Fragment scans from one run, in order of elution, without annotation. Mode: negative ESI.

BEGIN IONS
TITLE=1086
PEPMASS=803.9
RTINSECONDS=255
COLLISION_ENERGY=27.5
789.4 100
779.7 49
773.7 40
794.0 26
763.9 25
763.2 20
783.2 19
779.1 18
784.0 16
788.2 16
767.5 11
725.0 10
735.2 10
784.8 6
777.5 5
769.7 4
778.2 4
745.4 3
768.8 3
759.3 2
782.2 2
687.1 2
744.7 2
749.5 2
757.2 2
792.0 2
735.9 2
770.4 2
771.4 1
682.5 1
772.8 1
725.8 1
750.3 1
786.0 1
705.3 1
759.9 1
END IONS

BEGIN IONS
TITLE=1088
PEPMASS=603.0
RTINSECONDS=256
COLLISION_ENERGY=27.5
591.9 100
END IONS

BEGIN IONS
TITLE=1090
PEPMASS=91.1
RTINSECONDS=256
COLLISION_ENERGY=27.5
91.0 100
70.9 8
58.9 5
89.0 3
END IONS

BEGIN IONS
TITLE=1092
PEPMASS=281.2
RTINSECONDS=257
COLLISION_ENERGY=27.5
263.1 100
219.2 1
END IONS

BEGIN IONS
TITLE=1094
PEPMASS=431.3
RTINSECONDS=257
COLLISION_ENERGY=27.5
160.0 100
304.1 26
161.0 13
288.1 11
387.2 10
325.1 8
388.2 8
412.5 7
391.2 6
305.1 6
413.3 5
161.9 4
243.9 3
227.8 3
314.3 3
385.5 2
414.2 2
285.3 2
395.2 2
377.4 2
427.2 2
338.1 2
399.2 2
345.5 2
356.2 2
214.0 2
326.3 2
334.8 2
386.2 2
289.1 1
187.3 1
202.1 1
296.4 1
309.3 1
343.4 1
141.8 1
END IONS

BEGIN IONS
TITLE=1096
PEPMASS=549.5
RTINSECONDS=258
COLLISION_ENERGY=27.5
463.4 100
487.3 56
531.4 47
488.4 26
464.5 23
532.4 16
415.4 5
305.0 3
505.0 3
505.6 2
530.1 2
233.1 2
445.3 2
503.8 1
475.4 1
506.3 1
419.0 1
END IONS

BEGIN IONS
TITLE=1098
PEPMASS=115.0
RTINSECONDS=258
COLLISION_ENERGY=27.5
115.0 100
70.8 7
96.9 1
END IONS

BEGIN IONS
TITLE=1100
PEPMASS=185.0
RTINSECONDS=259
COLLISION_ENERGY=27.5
167.0 100
185.1 20
141.0 18
140.0 13
139.1 11
89.1 8
113.1 4
115.0 2
164.0 2
97.0 2
123.1 2
69.1 2
156.3 2
152.9 2
155.1 2
101.2 2
90.0 1
72.8 1
165.0 1
END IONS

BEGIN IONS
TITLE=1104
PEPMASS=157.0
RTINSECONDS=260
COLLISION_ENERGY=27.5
157.0 100
113.0 6
139.1 3
127.9 1
138.2 1
111.0 1
99.0 1
97.0 1
128.9 1
95.1 1
END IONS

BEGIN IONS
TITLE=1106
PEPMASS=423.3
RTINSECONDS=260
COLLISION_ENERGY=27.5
405.1 100
153.9 64
406.3 45
378.1 42
379.2 38
404.1 33
390.4 29
407.1 26
334.2 20
347.2 19
402.0 15
353.4 13
335.2 11
191.1 10
349.2 10
380.2 8
393.3 7
139.0 6
362.1 6
251.2 5
395.1 5
283.4 5
315.1 4
339.1 4
187.1 4
300.3 4
352.4 4
351.5 4
423.6 4
365.1 4
391.4 3
305.2 3
289.1 3
275.2 3
288.0 3
293.4 3
END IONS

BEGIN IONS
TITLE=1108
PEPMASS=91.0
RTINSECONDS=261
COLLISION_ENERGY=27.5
91.1 100
70.9 9
59.0 6
89.0 5
END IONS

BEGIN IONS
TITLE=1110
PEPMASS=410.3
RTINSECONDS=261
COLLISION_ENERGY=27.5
281.2 100
128.0 40
366.2 25
365.3 19
282.2 17
392.4 15
154.1 13
391.2 7
146.0 7
280.5 6
252.1 6
367.1 3
393.3 3
116.3 3
341.9 3
323.3 2
225.1 2
320.0 2
129.2 2
379.0 2
309.3 2
326.2 2
321.3 1
350.9 1
170.0 1
377.9 1
310.5 1
END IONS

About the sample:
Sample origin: Rattus norvegicus
MS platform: Thermo Q Exactive Orbitrap
Material: brain tissue
Method: negative mode, reversed phase C18-PFP
Run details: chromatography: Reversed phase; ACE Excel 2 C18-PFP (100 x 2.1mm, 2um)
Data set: Cocaine administration and withdrawal
Accession: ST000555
